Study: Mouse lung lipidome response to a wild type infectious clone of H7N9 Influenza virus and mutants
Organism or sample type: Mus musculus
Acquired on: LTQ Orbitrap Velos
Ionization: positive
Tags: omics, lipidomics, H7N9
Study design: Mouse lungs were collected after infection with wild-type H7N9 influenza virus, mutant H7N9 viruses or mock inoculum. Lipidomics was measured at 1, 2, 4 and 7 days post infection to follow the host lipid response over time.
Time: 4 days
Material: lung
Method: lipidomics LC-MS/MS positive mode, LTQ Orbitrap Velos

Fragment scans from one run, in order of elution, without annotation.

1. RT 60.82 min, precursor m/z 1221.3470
| m/z | rel. int. |
|---|---|
| 281.8249 | 11 |
| 325.1830 | 7 |
| 328.0326 | 13 |
| 356.1301 | 11 |
| 429.1488 | 25 |
| 503.4378 | 11 |
| 504.3203 | 11 |
| 1119.0096 | 14 |
| 1157.8129 | 10 |
| 1171.4963 | 8 |
| 1186.7422 | 73 |
| 1187.4261 | 100 |
| 1206.0956 | 10 |

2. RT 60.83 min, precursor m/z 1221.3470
| m/z | rel. int. |
|---|---|
| 266.9289 | 3 |
| 326.9897 | 2 |
| 354.8997 | 9 |
| 356.1470 | 8 |
| 429.1701 | 12 |
| 445.0072 | 4 |
| 476.9359 | 3 |
| 503.7342 | 2 |
| 627.2902 | 4 |
| 741.1635 | 3 |
| 813.6725 | 5 |
| 873.9069 | 3 |
| 899.8950 | 2 |
| 964.3268 | 5 |
| 1170.3357 | 4 |
| 1185.2367 | 18 |
| 1186.3445 | 100 |
| 1186.9779 | 4 |

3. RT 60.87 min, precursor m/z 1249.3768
| m/z | rel. int. |
|---|---|
| 265.8126 | 24 |
| 267.0819 | 14 |
| 341.0126 | 28 |
| 342.0693 | 27 |
| 355.1566 | 52 |
| 355.9614 | 16 |
| 371.1697 | 20 |
| 415.1131 | 35 |
| 416.2136 | 16 |
| 429.1477 | 78 |
| 430.1717 | 33 |
| 445.4691 | 24 |
| 447.1730 | 4 |
| 503.2034 | 53 |
| 504.0377 | 15 |
| 651.2534 | 7 |
| 870.9119 | 5 |
| 964.3892 | 9 |
| 1137.7826 | 9 |
| 1170.2301 | 8 |
| 1186.3243 | 100 |

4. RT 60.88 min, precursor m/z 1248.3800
| m/z | rel. int. |
|---|---|
| 250.7682 | 4 |
| 266.2998 | 6 |
| 267.0975 | 8 |
| 281.0311 | 37 |
| 325.0150 | 15 |
| 327.0105 | 2 |
| 340.9255 | 32 |
| 355.1494 | 65 |
| 371.1046 | 15 |
| 415.0270 | 16 |
| 429.0757 | 100 |
| 445.2010 | 31 |
| 489.2097 | 3 |
| 501.8665 | 3 |
| 503.2041 | 32 |
| 519.1934 | 8 |
| 577.1169 | 18 |
| 651.0214 | 9 |
| 667.2668 | 3 |
| 741.3872 | 3 |
| 852.8113 | 3 |
| 873.2854 | 3 |
| 1168.7938 | 5 |
| 1184.2551 | 18 |
| 1185.3588 | 58 |
| 1199.1357 | 2 |

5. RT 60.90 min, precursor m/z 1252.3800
| m/z | rel. int. |
|---|---|
| 266.2177 | 11 |
| 267.0894 | 14 |
| 268.3008 | 12 |
| 269.1516 | 12 |
| 281.1183 | 27 |
| 287.0183 | 15 |
| 295.1005 | 21 |
| 341.1121 | 12 |
| 342.2615 | 27 |
| 343.3903 | 25 |
| 355.0726 | 28 |
| 356.7974 | 89 |
| 358.3514 | 30 |
| 428.9556 | 50 |
| 430.1165 | 100 |
| 431.3224 | 61 |
| 433.3060 | 18 |
| 447.2551 | 21 |
| 503.0204 | 24 |
| 505.0588 | 19 |
| 506.3375 | 23 |
| 521.2571 | 28 |
| 522.0994 | 16 |
| 653.5096 | 29 |
| 818.5399 | 19 |
| 950.3679 | 14 |
| 1187.2930 | 18 |
| 1189.0691 | 45 |

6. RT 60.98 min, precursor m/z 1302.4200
| m/z | rel. int. |
|---|---|
| 340.9727 | 28 |
| 636.0341 | 19 |
| 685.1647 | 22 |
| 734.5940 | 16 |
| 762.7007 | 22 |
| 785.4132 | 11 |
| 809.1213 | 27 |
| 811.7666 | 40 |
| 818.0540 | 18 |
| 861.6943 | 89 |
| 886.0786 | 34 |
| 894.2013 | 41 |
| 910.1541 | 69 |
| 994.9271 | 100 |
| 995.9305 | 98 |
| 1002.1157 | 47 |
| 1010.7867 | 31 |
| 1110.9521 | 17 |
| 1168.1530 | 34 |
| 1184.2358 | 32 |
| 1188.2716 | 45 |
| 1190.8665 | 21 |
| 1242.4486 | 14 |
| 1244.0116 | 71 |
| 1266.6370 | 13 |
| 1272.3040 | 75 |
| 1284.4016 | 94 |
| 1285.3660 | 43 |

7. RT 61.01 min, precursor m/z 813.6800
| m/z | rel. int. |
|---|---|
| 184.0034 | 100 |
| 185.0268 | 5 |
| 627.5797 | 5 |
| 628.5850 | 48 |
| 629.6446 | 3 |
| 651.7862 | 2 |
| 752.7148 | 3 |
| 753.6278 | 14 |
| 754.6534 | 7 |
| 795.7045 | 12 |
| 813.6827 | 2 |

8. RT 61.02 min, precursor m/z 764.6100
| m/z | rel. int. |
|---|---|
| 184.0045 | 100 |
| 185.0046 | 28 |
| 185.9985 | 10 |
| 623.5459 | 4 |
| 640.6296 | 3 |

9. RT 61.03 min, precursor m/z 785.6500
| m/z | rel. int. |
|---|---|
| 183.9783 | 57 |
| 580.6331 | 2 |
| 601.5779 | 6 |
| 602.5448 | 14 |
| 644.6090 | 8 |
| 725.5472 | 42 |
| 726.5416 | 100 |
| 767.6407 | 13 |

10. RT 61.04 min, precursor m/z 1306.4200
| m/z | rel. int. |
|---|---|
| 371.1163 | 18 |
| 488.7841 | 22 |
| 527.2866 | 17 |
| 581.3668 | 23 |
| 656.8088 | 19 |
| 679.8873 | 24 |
| 681.3661 | 19 |
| 729.6447 | 17 |
| 750.6371 | 18 |
| 842.7134 | 19 |
| 874.5642 | 25 |
| 954.8080 | 14 |
| 992.8151 | 16 |
| 997.9504 | 28 |
| 998.9480 | 63 |
| 999.8480 | 33 |
| 1000.6541 | 16 |
| 1002.2227 | 16 |
| 1083.7528 | 18 |
| 1108.0765 | 25 |
| 1119.4675 | 19 |
| 1169.7673 | 17 |
| 1216.2035 | 30 |
| 1235.5663 | 35 |
| 1245.2603 | 15 |
| 1246.2540 | 15 |
| 1267.3291 | 25 |
| 1288.3690 | 100 |

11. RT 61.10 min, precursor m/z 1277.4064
| m/z | rel. int. |
|---|---|
| 325.1515 | 16 |
| 355.0624 | 19 |
| 407.2036 | 20 |
| 411.2504 | 21 |
| 429.1765 | 15 |
| 472.9990 | 26 |
| 485.1015 | 16 |
| 746.5585 | 28 |
| 785.6454 | 44 |
| 810.8075 | 20 |
| 813.1655 | 26 |
| 939.9104 | 22 |
| 964.4768 | 37 |
| 969.8409 | 24 |
| 970.8949 | 15 |
| 971.7837 | 16 |
| 989.0718 | 18 |
| 1013.9181 | 32 |
| 1037.5387 | 18 |
| 1074.5898 | 29 |
| 1159.8627 | 26 |
| 1190.0378 | 25 |
| 1216.4312 | 20 |
| 1217.6426 | 32 |
| 1218.3242 | 35 |
| 1248.7860 | 24 |
| 1260.1748 | 100 |
| 1261.1537 | 53 |

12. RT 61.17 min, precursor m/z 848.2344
| m/z | rel. int. |
|---|---|
| 207.0309 | 9 |
| 237.0225 | 100 |
| 266.9544 | 4 |
| 311.0685 | 16 |
| 341.0127 | 6 |
| 355.0981 | 15 |
| 371.1008 | 13 |
| 385.1179 | 7 |
| 429.1004 | 12 |
| 445.1079 | 14 |
| 459.1707 | 8 |
| 503.1533 | 3 |
| 533.1713 | 5 |
| 707.6688 | 5 |
| 788.6790 | 6 |
| 789.6420 | 4 |

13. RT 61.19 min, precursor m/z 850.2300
| m/z | rel. int. |
|---|---|
| 184.0732 | 5 |
| 223.0639 | 3 |
| 237.0794 | 100 |
| 238.0800 | 24 |
| 239.0761 | 26 |
| 311.0990 | 5 |
| 355.0703 | 3 |

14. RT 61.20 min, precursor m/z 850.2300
| m/z | rel. int. |
|---|---|
| 207.0075 | 9 |
| 208.0013 | 4 |
| 209.0263 | 4 |
| 237.0620 | 100 |
| 238.0029 | 36 |
| 239.0207 | 27 |
| 311.1827 | 11 |
| 312.1387 | 4 |
| 313.0554 | 6 |
| 342.1467 | 3 |
| 355.0941 | 7 |
| 357.1027 | 10 |
| 371.1060 | 10 |
| 372.1251 | 4 |
| 373.0994 | 10 |
| 385.1443 | 3 |
| 429.1833 | 6 |
| 430.1053 | 4 |
| 431.1153 | 8 |
| 445.1246 | 7 |
| 446.1713 | 5 |
| 447.1209 | 9 |
| 459.2583 | 4 |
| 461.1385 | 7 |
| 535.3054 | 4 |
| 708.6466 | 7 |
| 709.7463 | 10 |
| 790.6376 | 4 |

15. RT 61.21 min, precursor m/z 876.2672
| m/z | rel. int. |
|---|---|
| 183.9985 | 9 |
| 237.1190 | 5 |
| 299.9219 | 3 |
| 311.2146 | 3 |
| 371.1149 | 3 |
| 445.1526 | 4 |
| 577.2157 | 4 |
| 592.3464 | 3 |
| 690.7017 | 6 |
| 691.7252 | 3 |
| 733.7606 | 9 |
| 734.6814 | 100 |
| 735.7574 | 42 |
| 756.6406 | 11 |
| 757.6196 | 7 |
| 789.6349 | 3 |
| 790.6421 | 3 |
| 798.6067 | 6 |
| 799.3340 | 10 |
| 815.8402 | 11 |
| 816.6910 | 22 |
| 817.6615 | 15 |
| 818.6820 | 6 |
| 830.8206 | 3 |
| 839.8026 | 4 |
| 857.7104 | 16 |
| 858.7324 | 14 |
| 859.7242 | 3 |

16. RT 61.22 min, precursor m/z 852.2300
| m/z | rel. int. |
|---|---|
| 184.0736 | 21 |
| 225.0606 | 2 |
| 237.0795 | 100 |
| 238.0799 | 41 |
| 239.0760 | 55 |
| 240.0770 | 10 |
| 241.0728 | 5 |
| 311.0994 | 3 |
| 312.0970 | 3 |
| 313.0951 | 5 |
| 355.0711 | 2 |
| 357.0674 | 4 |

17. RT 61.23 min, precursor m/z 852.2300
| m/z | rel. int. |
|---|---|
| 183.9885 | 8 |
| 206.8951 | 14 |
| 208.0434 | 8 |
| 237.0301 | 100 |
| 238.0250 | 55 |
| 239.0325 | 82 |
| 240.0202 | 19 |
| 241.0675 | 8 |
| 311.1145 | 11 |
| 312.0713 | 8 |
| 313.1411 | 11 |
| 314.0533 | 7 |
| 355.0554 | 6 |
| 357.0592 | 14 |
| 358.0430 | 7 |
| 371.0858 | 8 |
| 372.0591 | 7 |
| 373.0857 | 13 |
| 387.1287 | 7 |
| 431.1172 | 13 |
| 447.1802 | 15 |
| 448.1506 | 8 |
| 461.1996 | 10 |
| 535.2479 | 9 |
| 710.7227 | 11 |
| 711.7308 | 10 |
| 792.6545 | 23 |
| 793.6268 | 29 |

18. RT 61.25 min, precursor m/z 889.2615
| m/z | rel. int. |
|---|---|
| 183.9894 | 11 |
| 506.5671 | 6 |
| 587.4302 | 6 |
| 604.3243 | 5 |
| 605.3423 | 5 |
| 633.4046 | 7 |
| 682.1552 | 6 |
| 703.8181 | 16 |
| 704.6440 | 9 |
| 705.6582 | 12 |
| 706.6903 | 10 |
| 743.8309 | 5 |
| 801.5806 | 16 |
| 802.6033 | 8 |
| 804.6517 | 13 |
| 807.6106 | 12 |
| 825.9762 | 8 |
| 826.8575 | 7 |
| 827.8733 | 4 |
| 828.6366 | 16 |
| 829.5869 | 100 |
| 830.6492 | 30 |
| 831.6234 | 9 |
| 843.9113 | 13 |
| 844.9814 | 6 |
| 852.8425 | 4 |
| 870.8461 | 28 |
| 871.8146 | 33 |

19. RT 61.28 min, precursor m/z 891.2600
| m/z | rel. int. |
|---|---|
| 184.0310 | 100 |
| 552.4846 | 4 |
| 604.5261 | 5 |
| 605.6145 | 4 |
| 660.8944 | 4 |
| 685.7141 | 5 |
| 705.8021 | 10 |
| 706.7424 | 12 |
| 713.7236 | 4 |
| 744.8558 | 6 |
| 750.7256 | 4 |
| 757.7682 | 4 |
| 788.6764 | 5 |
| 797.8647 | 4 |
| 803.6860 | 4 |
| 804.6461 | 5 |
| 808.6815 | 4 |
| 809.8228 | 21 |
| 827.9830 | 8 |
| 828.9518 | 9 |
| 830.7272 | 7 |
| 831.6322 | 23 |
| 832.8302 | 12 |
| 833.8842 | 25 |
| 845.8419 | 4 |
| 854.7146 | 6 |
| 872.8477 | 5 |
| 873.8290 | 19 |

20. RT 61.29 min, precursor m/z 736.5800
| m/z | rel. int. |
|---|---|
| 125.0001 | 3 |
| 184.0736 | 100 |
| 185.0772 | 25 |
| 186.0780 | 10 |

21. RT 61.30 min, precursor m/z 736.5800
| m/z | rel. int. |
|---|---|
| 183.9845 | 100 |
| 184.9631 | 31 |
| 185.9674 | 13 |
| 612.5863 | 16 |
| 691.7166 | 3 |
| 718.6172 | 2 |

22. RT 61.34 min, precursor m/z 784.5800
| m/z | rel. int. |
|---|---|
| 183.9760 | 4 |
| 579.5455 | 2 |
| 601.5411 | 15 |
| 642.6839 | 2 |
| 643.6286 | 18 |
| 724.6235 | 9 |
| 725.5382 | 100 |
| 726.5155 | 2 |
| 766.6849 | 2 |

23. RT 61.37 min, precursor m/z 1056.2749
| m/z | rel. int. |
|---|---|
| 250.1061 | 6 |
| 251.0106 | 9 |
| 266.9578 | 33 |
| 268.0695 | 11 |
| 281.0851 | 34 |
| 324.9904 | 22 |
| 327.0040 | 6 |
| 341.0663 | 45 |
| 342.0139 | 21 |
| 355.1335 | 100 |
| 356.1611 | 57 |
| 371.0693 | 68 |
| 372.1922 | 38 |
| 429.1354 | 52 |
| 430.1698 | 31 |
| 445.1224 | 67 |
| 446.1833 | 39 |
| 503.1699 | 10 |
| 504.1768 | 8 |
| 519.3265 | 18 |
| 520.2050 | 16 |
| 647.5565 | 7 |
| 886.9222 | 6 |
| 972.5319 | 7 |
| 997.0204 | 5 |
| 997.9761 | 6 |
| 1038.9421 | 16 |
| 1040.0498 | 8 |

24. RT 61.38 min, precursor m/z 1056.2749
| m/z | rel. int. |
|---|---|
| 221.1369 | 3 |
| 251.0438 | 9 |
| 265.0115 | 3 |
| 266.9429 | 34 |
| 280.9891 | 40 |
| 297.0516 | 5 |
| 325.0460 | 21 |
| 326.9926 | 5 |
| 340.9634 | 63 |
| 341.8015 | 5 |
| 355.0361 | 93 |
| 355.7927 | 7 |
| 371.0790 | 100 |
| 401.2260 | 3 |
| 415.1187 | 4 |
| 429.1007 | 66 |
| 430.0862 | 5 |
| 445.0928 | 95 |
| 503.2221 | 20 |
| 519.2764 | 35 |
| 593.1995 | 4 |
| 749.7766 | 5 |
| 772.9424 | 3 |
| 774.7476 | 3 |
| 995.9292 | 5 |
| 996.7922 | 6 |
| 1037.9463 | 9 |
| 1038.7921 | 7 |

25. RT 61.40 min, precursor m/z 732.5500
| m/z | rel. int. |
|---|---|
| 184.0144 | 100 |
| 340.3430 | 4 |
| 341.2278 | 2 |
| 364.2381 | 8 |
| 365.2401 | 9 |
| 366.3544 | 5 |
| 368.3765 | 3 |
| 392.2532 | 10 |
| 393.3503 | 13 |
| 394.2836 | 8 |
| 591.6793 | 98 |
| 714.6167 | 9 |

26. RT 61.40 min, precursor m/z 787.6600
| m/z | rel. int. |
|---|---|
| 184.0126 | 100 |
| 184.9431 | 5 |
| 625.7379 | 12 |
| 769.7859 | 12 |

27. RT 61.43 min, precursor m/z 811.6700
| m/z | rel. int. |
|---|---|
| 184.0109 | 62 |
| 627.5911 | 14 |
| 628.6005 | 11 |
| 751.5920 | 100 |
| 752.5623 | 77 |
| 753.4476 | 4 |
| 793.6891 | 12 |

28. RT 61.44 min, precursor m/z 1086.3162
| m/z | rel. int. |
|---|---|
| 267.0086 | 7 |
| 280.9583 | 18 |
| 325.1349 | 5 |
| 341.0537 | 18 |
| 354.9948 | 50 |
| 355.6522 | 3 |
| 371.0820 | 16 |
| 429.0425 | 31 |
| 429.9782 | 2 |
| 445.0818 | 12 |
| 459.2516 | 2 |
| 460.1783 | 3 |
| 503.0519 | 41 |
| 519.2551 | 4 |
| 577.1517 | 8 |
| 829.1921 | 2 |
| 835.9769 | 3 |
| 882.7859 | 2 |
| 883.9878 | 3 |
| 1021.1796 | 5 |
| 1025.8735 | 3 |
| 1026.6923 | 4 |
| 1028.5535 | 4 |
| 1035.9409 | 7 |
| 1037.1952 | 100 |
| 1037.9207 | 4 |
| 1051.2875 | 23 |
| 1068.0940 | 8 |

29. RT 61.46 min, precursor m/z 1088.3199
| m/z | rel. int. |
|---|---|
| 266.9246 | 5 |
| 281.0503 | 14 |
| 282.1078 | 3 |
| 282.9400 | 5 |
| 326.9605 | 3 |
| 341.0216 | 6 |
| 342.0227 | 4 |
| 343.0807 | 4 |
| 355.0161 | 28 |
| 356.0597 | 14 |
| 357.0504 | 12 |
| 371.0453 | 6 |
| 372.1473 | 3 |
| 373.1617 | 4 |
| 429.0389 | 25 |
| 430.0549 | 12 |
| 431.0683 | 17 |
| 445.0549 | 3 |
| 446.0812 | 3 |
| 503.1679 | 11 |
| 504.1660 | 12 |
| 505.1023 | 13 |
| 579.1769 | 4 |
| 1023.2422 | 4 |
| 1037.4420 | 4 |
| 1039.1080 | 100 |
| 1053.2201 | 32 |
| 1069.9401 | 7 |

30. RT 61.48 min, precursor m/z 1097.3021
| m/z | rel. int. |
|---|---|
| 379.2492 | 12 |
| 424.3553 | 10 |
| 475.4010 | 12 |
| 491.5976 | 15 |
| 574.4276 | 15 |
| 602.5656 | 10 |
| 605.6467 | 10 |
| 659.6648 | 11 |
| 725.8066 | 10 |
| 761.7274 | 9 |
| 772.6764 | 12 |
| 810.7881 | 14 |
| 814.8380 | 11 |
| 835.7728 | 34 |
| 865.9910 | 10 |
| 887.7396 | 16 |
| 890.4209 | 13 |
| 1021.9290 | 25 |
| 1033.6155 | 9 |
| 1037.6003 | 31 |
| 1038.2323 | 15 |
| 1050.5052 | 10 |
| 1061.9609 | 12 |
| 1065.7490 | 11 |
| 1070.3759 | 10 |
| 1078.9137 | 66 |
| 1080.0210 | 100 |
| 1080.9956 | 18 |

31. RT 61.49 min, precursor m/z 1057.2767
| m/z | rel. int. |
|---|---|
| 266.9789 | 41 |
| 269.0483 | 15 |
| 280.9732 | 47 |
| 282.1416 | 22 |
| 341.0400 | 39 |
| 342.1115 | 40 |
| 343.0267 | 34 |
| 355.0789 | 52 |
| 356.1000 | 37 |
| 356.9842 | 23 |
| 358.2294 | 20 |
| 371.0347 | 22 |
| 372.0887 | 100 |
| 373.0807 | 18 |
| 374.0716 | 28 |
| 431.0263 | 64 |
| 432.1007 | 17 |
| 433.3480 | 28 |
| 446.1562 | 38 |
| 447.1537 | 44 |
| 448.0892 | 17 |
| 504.2149 | 24 |
| 593.3096 | 16 |
| 977.7112 | 16 |
| 980.0468 | 16 |
| 1017.3667 | 16 |
| 1041.1733 | 22 |
| 1042.0736 | 45 |

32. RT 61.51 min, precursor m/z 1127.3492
| m/z | rel. int. |
|---|---|
| 355.0071 | 78 |
| 436.4884 | 7 |
| 789.2827 | 15 |
| 831.1292 | 32 |
| 1111.1523 | 100 |

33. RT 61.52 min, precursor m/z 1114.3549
| m/z | rel. int. |
|---|---|
| 252.0055 | 6 |
| 267.0689 | 13 |
| 281.0692 | 42 |
| 282.1266 | 13 |
| 295.1630 | 5 |
| 341.0149 | 28 |
| 342.0705 | 8 |
| 355.1230 | 100 |
| 356.0670 | 43 |
| 366.2347 | 5 |
| 371.1977 | 8 |
| 372.0931 | 12 |
| 429.1012 | 57 |
| 430.1730 | 46 |
| 445.1434 | 17 |
| 446.3427 | 13 |
| 503.0511 | 43 |
| 504.1957 | 43 |
| 519.1068 | 7 |
| 578.2976 | 5 |
| 775.2576 | 5 |
| 836.9492 | 5 |
| 973.6522 | 5 |
| 1013.8636 | 7 |
| 1021.8979 | 21 |
| 1038.0839 | 66 |
| 1052.4034 | 26 |
| 1098.0170 | 5 |

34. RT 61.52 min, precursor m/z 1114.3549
| m/z | rel. int. |
|---|---|
| 248.9508 | 4 |
| 250.9630 | 4 |
| 265.0341 | 5 |
| 266.9056 | 9 |
| 281.0369 | 47 |
| 325.0509 | 4 |
| 326.9965 | 5 |
| 341.0403 | 24 |
| 355.0165 | 100 |
| 355.9989 | 2 |
| 371.0383 | 14 |
| 414.9813 | 5 |
| 429.0770 | 62 |
| 429.9926 | 3 |
| 445.1654 | 10 |
| 503.0963 | 48 |
| 519.1802 | 5 |
| 577.1188 | 11 |
| 798.2163 | 3 |
| 799.3242 | 3 |
| 956.6654 | 3 |
| 1012.7179 | 4 |
| 1035.8607 | 5 |
| 1037.2242 | 47 |
| 1051.2666 | 25 |

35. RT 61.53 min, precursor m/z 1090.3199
| m/z | rel. int. |
|---|---|
| 269.3309 | 6 |
| 281.0536 | 7 |
| 283.0920 | 6 |
| 328.0399 | 4 |
| 341.0951 | 7 |
| 355.0267 | 25 |
| 356.0663 | 20 |
| 357.0511 | 22 |
| 358.0385 | 5 |
| 359.1482 | 5 |
| 371.1324 | 7 |
| 429.1014 | 10 |
| 430.2432 | 11 |
| 431.1925 | 15 |
| 432.2545 | 4 |
| 433.0718 | 5 |
| 503.2282 | 6 |
| 504.1255 | 12 |
| 505.1403 | 18 |
| 506.3956 | 5 |
| 507.1400 | 12 |
| 577.0623 | 5 |
| 1024.6219 | 5 |
| 1025.2775 | 9 |
| 1039.8104 | 10 |
| 1041.2235 | 100 |
| 1054.5382 | 6 |
| 1055.3956 | 35 |

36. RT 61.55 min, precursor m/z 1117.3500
| m/z | rel. int. |
|---|---|
| 267.0209 | 16 |
| 281.0593 | 32 |
| 282.1302 | 22 |
| 327.1018 | 33 |
| 341.0877 | 20 |
| 342.1835 | 15 |
| 355.1657 | 100 |
| 356.0962 | 62 |
| 356.9674 | 54 |
| 358.0823 | 23 |
| 371.2135 | 13 |
| 372.2109 | 24 |
| 429.2047 | 40 |
| 430.0499 | 48 |
| 431.1417 | 61 |
| 432.2412 | 21 |
| 447.3124 | 17 |
| 503.0411 | 38 |
| 504.1467 | 48 |
| 505.0725 | 27 |
| 506.4471 | 21 |
| 577.9908 | 22 |
| 728.1691 | 12 |
| 1024.2159 | 13 |
| 1039.7874 | 40 |
| 1040.4099 | 99 |
| 1054.4387 | 46 |
| 1099.1591 | 19 |

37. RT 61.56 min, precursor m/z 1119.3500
| m/z | rel. int. |
|---|---|
| 264.3041 | 28 |
| 282.0403 | 26 |
| 283.0832 | 34 |
| 342.1334 | 20 |
| 355.1291 | 30 |
| 356.1714 | 52 |
| 356.9738 | 100 |
| 358.1171 | 41 |
| 359.0525 | 39 |
| 371.1111 | 20 |
| 372.1346 | 22 |
| 429.1138 | 31 |
| 430.1513 | 55 |
| 431.1813 | 28 |
| 432.2463 | 43 |
| 433.0865 | 23 |
| 504.2465 | 38 |
| 505.1038 | 49 |
| 520.2321 | 21 |
| 614.6466 | 30 |
| 617.3436 | 26 |
| 632.8330 | 86 |
| 633.7177 | 51 |
| 794.8435 | 24 |
| 956.8873 | 39 |
| 957.9120 | 26 |
| 1042.1930 | 98 |
| 1056.3594 | 27 |

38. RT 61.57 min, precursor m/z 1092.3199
| m/z | rel. int. |
|---|---|
| 356.1994 | 6 |
| 357.1292 | 16 |
| 359.1320 | 11 |
| 431.1339 | 7 |
| 433.2131 | 6 |
| 434.1519 | 5 |
| 504.7273 | 10 |
| 506.1778 | 7 |
| 508.1894 | 7 |
| 929.8765 | 7 |
| 1043.2374 | 100 |
| 1057.3196 | 19 |

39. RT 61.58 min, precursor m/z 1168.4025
| m/z | rel. int. |
|---|---|
| 568.3723 | 27 |
| 649.7705 | 24 |
| 771.1460 | 43 |
| 797.7826 | 23 |
| 798.8521 | 29 |
| 824.9252 | 36 |
| 836.8237 | 33 |
| 844.7218 | 33 |
| 868.6689 | 27 |
| 869.4419 | 32 |
| 876.8015 | 24 |
| 884.6200 | 39 |
| 957.0674 | 44 |
| 1008.8712 | 43 |
| 1012.6260 | 100 |
| 1035.2235 | 30 |
| 1050.0507 | 53 |
| 1068.7307 | 39 |
| 1069.8168 | 33 |
| 1085.7191 | 38 |
| 1096.1827 | 38 |
| 1097.7552 | 46 |
| 1099.3146 | 61 |
| 1108.8167 | 42 |
| 1132.8815 | 34 |
| 1149.9254 | 59 |
| 1151.0183 | 72 |
| 1151.8580 | 45 |

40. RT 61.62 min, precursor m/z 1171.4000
| m/z | rel. int. |
|---|---|
| 503.1827 | 34 |
| 561.5602 | 35 |
| 592.2875 | 37 |
| 679.5448 | 37 |
| 691.3543 | 48 |
| 716.6954 | 36 |
| 761.7046 | 48 |
| 765.3439 | 75 |
| 770.8839 | 31 |
| 785.8536 | 41 |
| 789.5392 | 76 |
| 800.8036 | 25 |
| 862.2380 | 57 |
| 872.5923 | 97 |
| 882.7755 | 46 |
| 966.9817 | 26 |
| 976.5355 | 46 |
| 1019.9838 | 63 |
| 1036.9786 | 42 |
| 1040.4343 | 27 |
| 1094.1500 | 44 |
| 1097.1356 | 25 |
| 1112.0753 | 78 |
| 1115.8190 | 32 |
| 1116.5768 | 30 |
| 1124.0969 | 100 |
| 1124.9674 | 31 |
| 1153.2411 | 34 |

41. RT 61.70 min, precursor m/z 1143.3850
| m/z | rel. int. |
|---|---|
| 384.9638 | 20 |
| 429.1005 | 29 |
| 653.1248 | 23 |
| 725.6449 | 18 |
| 783.2485 | 19 |
| 835.7159 | 24 |
| 837.8207 | 19 |
| 863.0446 | 28 |
| 869.0670 | 18 |
| 878.9816 | 35 |
| 885.5338 | 20 |
| 894.8156 | 31 |
| 912.8951 | 32 |
| 924.0160 | 32 |
| 948.4673 | 18 |
| 980.6425 | 28 |
| 997.8375 | 19 |
| 998.7311 | 44 |
| 1009.9729 | 18 |
| 1027.9681 | 18 |
| 1084.0571 | 19 |
| 1084.9467 | 19 |
| 1085.9592 | 32 |
| 1098.2836 | 18 |
| 1114.5885 | 44 |
| 1126.2405 | 88 |
| 1127.3110 | 100 |
| 1128.0524 | 32 |

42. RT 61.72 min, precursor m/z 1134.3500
| m/z | rel. int. |
|---|---|
| 282.1819 | 11 |
| 463.4433 | 11 |
| 505.2277 | 15 |
| 507.3039 | 11 |
| 624.6908 | 14 |
| 628.6219 | 13 |
| 647.7151 | 51 |
| 648.6986 | 27 |
| 785.3834 | 19 |
| 801.2478 | 13 |
| 835.8392 | 13 |
| 842.6831 | 17 |
| 867.5869 | 14 |
| 889.5995 | 16 |
| 923.1433 | 11 |
| 971.7889 | 14 |
| 999.8511 | 13 |
| 1003.8224 | 14 |
| 1004.6636 | 15 |
| 1006.2902 | 13 |
| 1046.0502 | 11 |
| 1060.4180 | 16 |
| 1074.2170 | 39 |
| 1084.9160 | 13 |
| 1090.3361 | 14 |
| 1116.0177 | 100 |
| 1117.2272 | 15 |
| 1119.1219 | 14 |

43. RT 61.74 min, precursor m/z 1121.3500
| m/z | rel. int. |
|---|---|
| 269.0132 | 24 |
| 282.0758 | 75 |
| 283.0571 | 36 |
| 341.1143 | 55 |
| 343.1455 | 25 |
| 357.2413 | 46 |
| 358.0872 | 42 |
| 360.1053 | 25 |
| 431.4599 | 100 |
| 433.0961 | 31 |
| 506.2691 | 62 |
| 508.1283 | 68 |
| 616.9177 | 43 |
| 633.0486 | 73 |
| 634.9908 | 72 |
| 657.0994 | 29 |
| 864.8763 | 27 |
| 878.1188 | 40 |
| 958.8552 | 40 |
| 987.6910 | 27 |
| 1027.1990 | 26 |
| 1044.4377 | 88 |
| 1058.6361 | 27 |
| 1061.7007 | 31 |
| 1075.3865 | 26 |
| 1103.1096 | 53 |
| 1103.8756 | 24 |
| 1105.0870 | 38 |

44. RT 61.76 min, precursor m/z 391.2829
| m/z | rel. int. |
|---|---|
| 113.0944 | 38 |
| 148.9733 | 100 |
| 167.0258 | 21 |
| 261.0471 | 24 |
| 279.0912 | 98 |
| 279.9320 | 2 |
| 294.3424 | 5 |
| 299.3111 | 2 |
| 373.2755 | 11 |

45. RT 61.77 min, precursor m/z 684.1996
| m/z | rel. int. |
|---|---|
| 95.0859 | 2 |
| 118.0500 | 2 |
| 147.0658 | 3 |
| 149.0451 | 32 |
| 167.0557 | 6 |
| 207.0325 | 2 |
| 209.0111 | 2 |
| 221.0847 | 35 |
| 223.0637 | 6 |
| 225.0432 | 29 |
| 227.0214 | 2 |
| 239.0953 | 16 |
| 266.2854 | 4 |
| 266.9995 | 3 |
| 281.0516 | 11 |
| 285.0100 | 21 |
| 295.1031 | 2 |
| 299.0623 | 16 |
| 324.9874 | 2 |
| 341.0185 | 66 |
| 342.9984 | 2 |
| 355.0704 | 62 |
| 359.0292 | 100 |
| 400.9860 | 12 |
| 415.0367 | 3 |
| 418.9955 | 7 |
| 429.0894 | 34 |
| 475.0047 | 5 |

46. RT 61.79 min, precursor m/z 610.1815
| m/z | rel. int. |
|---|---|
| 149.0450 | 16 |
| 167.0556 | 4 |
| 221.0844 | 27 |
| 225.0433 | 2 |
| 239.0950 | 14 |
| 255.2323 | 2 |
| 262.2529 | 4 |
| 266.9995 | 4 |
| 281.0514 | 15 |
| 283.2637 | 14 |
| 285.0098 | 30 |
| 299.0620 | 20 |
| 311.2949 | 2 |
| 344.9768 | 4 |
| 355.0701 | 100 |
| 400.9851 | 12 |
| 415.0370 | 9 |
| 418.9955 | 7 |

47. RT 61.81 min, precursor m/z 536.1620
| m/z | rel. int. |
|---|---|
| 100.1124 | 3 |
| 147.0657 | 5 |
| 149.0450 | 58 |
| 167.0554 | 11 |
| 221.0845 | 14 |
| 223.0637 | 10 |
| 225.0431 | 4 |
| 239.0952 | 6 |
| 281.0516 | 78 |
| 299.0622 | 100 |
| 326.9660 | 6 |
| 341.0185 | 10 |
| 344.9767 | 25 |
| 359.0291 | 17 |
| 415.0372 | 48 |
| 503.1076 | 2 |

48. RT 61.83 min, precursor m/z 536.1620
| m/z | rel. int. |
|---|---|
| 281.0363 | 23 |
| 503.1343 | 35 |
| 517.5898 | 4 |
| 519.1373 | 100 |
| 520.0336 | 3 |

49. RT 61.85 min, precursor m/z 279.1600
| m/z | rel. int. |
|---|---|
| 123.0869 | 3 |
| 137.1600 | 3 |
| 149.0164 | 23 |
| 151.1668 | 3 |
| 167.0592 | 3 |
| 205.0170 | 100 |
| 205.8998 | 3 |
| 219.2218 | 6 |
| 221.2082 | 6 |
| 223.1396 | 6 |
| 233.1873 | 4 |
| 237.1284 | 4 |
| 243.1952 | 10 |
| 251.2169 | 3 |
| 261.1911 | 49 |
| 262.2629 | 5 |

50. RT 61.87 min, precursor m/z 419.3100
| m/z | rel. int. |
|---|---|
| 85.1145 | 16 |
| 127.0811 | 58 |
| 141.0494 | 5 |
| 148.9903 | 13 |
| 167.1261 | 3 |
| 261.0883 | 5 |
| 275.1595 | 100 |
| 275.8837 | 2 |
| 279.2826 | 3 |
| 289.2155 | 7 |
| 293.1244 | 32 |
| 359.2815 | 3 |
| 361.2993 | 3 |
| 363.2838 | 3 |
| 374.2119 | 3 |
| 375.3466 | 2 |
| 377.1603 | 4 |
| 401.2990 | 16 |
| 402.1884 | 4 |
| 410.0290 | 3 |

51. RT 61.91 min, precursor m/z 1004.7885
| m/z | rel. int. |
|---|---|
| 402.2344 | 29 |
| 403.2853 | 14 |
| 437.1694 | 43 |
| 491.4194 | 13 |
| 599.5184 | 15 |
| 606.4336 | 14 |
| 697.5677 | 20 |
| 723.6383 | 32 |
| 725.5389 | 17 |
| 757.9017 | 13 |
| 784.7098 | 15 |
| 788.7761 | 17 |
| 803.5732 | 18 |
| 810.6786 | 23 |
| 834.9264 | 13 |
| 836.6575 | 15 |
| 841.7441 | 14 |
| 856.4940 | 18 |
| 880.7056 | 15 |
| 881.9380 | 15 |
| 923.7643 | 17 |
| 928.6582 | 16 |
| 941.9933 | 25 |
| 945.7600 | 27 |
| 959.8524 | 18 |
| 968.6759 | 15 |
| 986.7567 | 100 |
| 987.7313 | 24 |
